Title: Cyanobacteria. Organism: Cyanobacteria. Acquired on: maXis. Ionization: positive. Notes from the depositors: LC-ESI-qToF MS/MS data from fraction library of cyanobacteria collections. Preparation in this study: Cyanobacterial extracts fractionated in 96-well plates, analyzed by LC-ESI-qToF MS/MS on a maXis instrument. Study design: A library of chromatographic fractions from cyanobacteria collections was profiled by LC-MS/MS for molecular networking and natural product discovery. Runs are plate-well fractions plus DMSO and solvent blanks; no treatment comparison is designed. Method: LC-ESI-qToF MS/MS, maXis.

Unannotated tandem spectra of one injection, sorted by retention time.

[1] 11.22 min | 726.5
strong (>30%): 685.4 686.4
medium (5-30%): 687.4

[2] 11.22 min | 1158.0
strong (>30%): 494.6 495.6
medium (5-30%): 226.9 362.9 498.9 1141.1 496.6 685.4 465.2 770.9

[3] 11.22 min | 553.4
strong (>30%): 497.3
medium (5-30%): 550.6 499.3 498.3 492.5 553.6 551.6 441.2 553.4 184.9

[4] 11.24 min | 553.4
strong (>30%): 497.3 498.3
medium (5-30%): 441.2 550.6 553.3 551.6 159.0 284.9 496.2 499.3

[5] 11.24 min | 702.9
strong (>30%): 430.9 226.9 159.0 362.9 498.9
medium (5-30%): 566.9 495.3 663.4 439.2 634.9

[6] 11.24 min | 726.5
strong (>30%): 685.4 686.4
medium (5-30%): 687.4

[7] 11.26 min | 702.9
strong (>30%): 226.9 430.9 159.0 362.9
medium (5-30%): 498.9 607.4 566.9 431.9 294.9 499.9

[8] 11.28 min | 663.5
strong (>30%): 663.5 495.3 496.3 439.2 227.0
medium (5-30%): 362.9 607.4 363.2 320.9 661.5

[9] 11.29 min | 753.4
strong (>30%): 709.4 711.4 710.4 685.4 712.4 686.4 227.0
medium (5-30%): 751.5 695.4 694.4

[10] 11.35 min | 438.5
strong (>30%): 438.5
weak (<5%): 227.0 301.2 438.3 432.9 438.3 216.9 302.2 320.5 325.2

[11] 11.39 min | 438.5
strong (>30%): 438.5
medium (5-30%): 371.2 155.9 390.2 321.9 438.3
weak (<5%): 186.2 326.9 370.3 159.0

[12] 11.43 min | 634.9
strong (>30%): 362.9 227.0 159.0 430.9
medium (5-30%): 498.9 229.0 569.4 402.2 633.4 226.9

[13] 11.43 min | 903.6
strong (>30%): 226.9 702.9
medium (5-30%): 634.9 362.9 770.8 159.0 903.6 228.0 566.9 838.8

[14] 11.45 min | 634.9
strong (>30%): 226.9 362.9 159.0 430.9
medium (5-30%): 498.9 294.9 431.9 184.9 216.9 567.8

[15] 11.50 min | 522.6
strong (>30%): 522.6
weak (<5%): 270.3 520.6 388.8 271.3 522.5 492.5 321.9 198.1 413.9

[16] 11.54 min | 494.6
strong (>30%): 494.6
medium (5-30%): 227.0
weak (<5%): 362.9 270.3 159.0 242.3 294.9 243.3 494.8 494.2

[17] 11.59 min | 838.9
strong (>30%): 226.9 566.9 702.9
medium (5-30%): 362.9 430.9 634.9 294.9 770.8 703.9 159.0

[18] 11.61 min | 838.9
strong (>30%): 226.9 566.9 702.9 430.9
medium (5-30%): 159.0 634.9 362.9 567.9 770.9 704.9

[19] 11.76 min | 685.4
strong (>30%): 685.4
medium (5-30%): 227.0 685.7 298.9 683.7 389.2 682.6 556.8 364.9
weak (<5%): 390.9

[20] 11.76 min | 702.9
strong (>30%): 226.9 430.9 159.0 362.9 566.9
medium (5-30%): 699.5 498.9 294.9 229.0 360.7

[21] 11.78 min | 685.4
strong (>30%): 685.4
medium (5-30%): 226.9 159.0 441.3 685.6 48.9 136.1 231.9 681.6 200.9

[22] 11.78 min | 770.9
strong (>30%): 227.0 498.9 566.9 430.9
medium (5-30%): 362.9 159.0 634.9 499.9 229.0 91.0

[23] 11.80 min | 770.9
strong (>30%): 227.0 566.9 498.9 362.9 430.9
medium (5-30%): 159.0 634.9 228.0 294.9 567.9

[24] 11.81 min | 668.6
strong (>30%): 227.0 430.9 362.9 159.0
medium (5-30%): 668.6 160.1 489.9 653.5 668.7 295.9

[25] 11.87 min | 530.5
strong (>30%): 530.5 227.0
medium (5-30%): 159.0 528.5 498.9 160.0 362.9 210.1 216.9 430.9

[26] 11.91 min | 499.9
strong (>30%): 227.0 362.9
medium (5-30%): 159.0 294.9 430.9 228.0 496.6 224.5 497.6 216.9

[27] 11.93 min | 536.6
strong (>30%): 536.6
medium (5-30%): 159.0 534.3 319.1 536.8 533.8 519.6 242.3 184.3 208.2

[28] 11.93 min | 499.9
strong (>30%): 226.9 362.9 159.0
medium (5-30%): 496.6 228.0 388.8 430.9 144.4 226.3 184.9

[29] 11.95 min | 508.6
strong (>30%): 508.5
medium (5-30%): 256.3 257.3 226.9 256.3 284.3 200.2
weak (<5%): 340.4 504.6 505.3

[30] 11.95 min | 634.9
strong (>30%): 362.9 227.0 430.9 159.0
medium (5-30%): 294.9 498.9 459.8 363.9 431.9 228.0

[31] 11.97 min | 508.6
strong (>30%): 508.5
medium (5-30%): 256.3 257.3
weak (<5%): 506.5 386.9 284.3 508.3 229.0 250.3 506.6

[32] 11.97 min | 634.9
strong (>30%): 226.9 362.9 430.9 159.0
medium (5-30%): 431.9 498.9 282.5 569.4 566.9 227.0

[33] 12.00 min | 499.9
strong (>30%): 226.9 362.9
medium (5-30%): 159.0 294.9 496.6 228.0 430.9 497.6 124.9 91.0

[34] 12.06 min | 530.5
strong (>30%): 530.5
medium (5-30%): 226.9
weak (<5%): 528.6 261.1 473.6 235.1 296.0 461.0 329.2 363.9

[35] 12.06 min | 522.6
strong (>30%): 522.6
weak (<5%): 520.6 320.9 270.3 388.9 305.7 322.3 488.3 216.9 454.0

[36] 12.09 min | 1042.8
strong (>30%): 227.0 362.9 531.5 906.8 430.9
medium (5-30%): 770.9 530.5 294.9 498.9 702.9

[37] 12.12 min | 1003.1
strong (>30%): 494.6 495.6
medium (5-30%): 362.9 702.9 537.3 770.8 430.9 674.0 815.6 159.0

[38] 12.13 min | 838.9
strong (>30%): 227.0
medium (5-30%): 566.9 702.9 362.9 159.0 430.9 634.9 498.9 294.9 838.8

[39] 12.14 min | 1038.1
strong (>30%): 530.5 226.9 430.9 531.5 362.9
medium (5-30%): 1038.1 634.9 770.8 838.8 228.0

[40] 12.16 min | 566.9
strong (>30%): 226.9 362.9 430.9 294.9
medium (5-30%): 159.0 566.6 431.9 228.0 363.9 498.9

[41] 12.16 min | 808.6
strong (>30%): 146.1 227.0
medium (5-30%): 362.9 805.7 702.9 364.9 55.3 131.4 294.9 608.9

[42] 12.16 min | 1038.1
strong (>30%): 530.5 531.5 226.9 430.9
medium (5-30%): 362.9 702.9 906.8 498.9 1038.0 838.8

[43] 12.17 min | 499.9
strong (>30%): 227.0 362.9 159.0
medium (5-30%): 294.9 496.6 497.6 452.5 430.9 91.0 91.0

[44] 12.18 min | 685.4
strong (>30%): 685.4
weak (<5%): 226.9 619.5 618.6 679.6 351.0 430.9 498.9 672.3 481.8

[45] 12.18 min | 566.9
strong (>30%): 362.9 226.9 430.9 294.9 159.0
medium (5-30%): 431.9 522.6 498.9 566.6 566.6

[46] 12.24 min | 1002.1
strong (>30%): 494.6 226.9 495.6
medium (5-30%): 362.9 430.9 815.6 537.3 496.6 159.0 702.9

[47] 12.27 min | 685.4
strong (>30%): 685.4
medium (5-30%): 227.0
weak (<5%): 430.9 578.2 223.1 159.0 685.4 685.6 683.1 294.9

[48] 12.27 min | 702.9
strong (>30%): 227.0 430.9 362.9
medium (5-30%): 159.0 566.9 363.9 431.9 230.9 294.9 568.9

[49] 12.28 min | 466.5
strong (>30%): 466.5
medium (5-30%): 227.0 159.0 416.8
weak (<5%): 135.1 294.9 464.5 212.2 252.9 329.1

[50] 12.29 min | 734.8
strong (>30%): 226.9
medium (5-30%): 159.0 430.9 362.9 431.9 413.9 498.9 329.1 702.9 71.6

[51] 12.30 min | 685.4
strong (>30%): 685.4
medium (5-30%): 226.9
weak (<5%): 159.0 685.6 683.4 683.5 619.5 180.1 683.7 650.9

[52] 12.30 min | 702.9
strong (>30%): 226.9 430.9 159.0
medium (5-30%): 566.9 362.9 498.9 294.9 431.9 495.3 91.0

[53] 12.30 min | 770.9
strong (>30%): 226.9 430.9 159.0 498.9 362.9
medium (5-30%): 634.9 566.9 768.7 294.9 568.9

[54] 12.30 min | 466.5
strong (>30%): 466.5
medium (5-30%): 227.0 242.3 266.0
weak (<5%): 463.9 466.3 230.4 243.1 159.0 457.7

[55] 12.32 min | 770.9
strong (>30%): 227.0 430.9 498.9 566.9 159.0 362.9
medium (5-30%): 634.9 702.9 263.1 770.8

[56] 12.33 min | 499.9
strong (>30%): 227.0
medium (5-30%): 159.0 362.9 496.6 496.4 430.9
weak (<5%): 184.9 91.0 225.4 301.2

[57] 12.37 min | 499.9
strong (>30%): 227.0 159.0
medium (5-30%): 362.9 430.9 228.9 496.6 497.6 228.0 242.3 443.2

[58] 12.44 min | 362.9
strong (>30%): 227.0 159.0
medium (5-30%): 228.0 362.7 111.1 229.0 294.9 360.2 160.0 319.2

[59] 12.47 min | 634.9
strong (>30%): 227.0 362.9 430.9 159.0
medium (5-30%): 498.9 229.0 431.9 499.9 74.2 135.0

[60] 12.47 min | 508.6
strong (>30%): 508.6
medium (5-30%): 256.3 506.6 159.0 284.3 463.5 506.3 505.5 506.0 508.5

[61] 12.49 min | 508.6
strong (>30%): 508.6
medium (5-30%): 256.3 284.3 439.2 474.3 121.1 171.1 508.3 506.6 159.0

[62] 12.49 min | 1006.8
strong (>30%): 226.9 362.9
medium (5-30%): 537.3 838.8 430.9 702.9 498.9 566.9 494.6 446.9
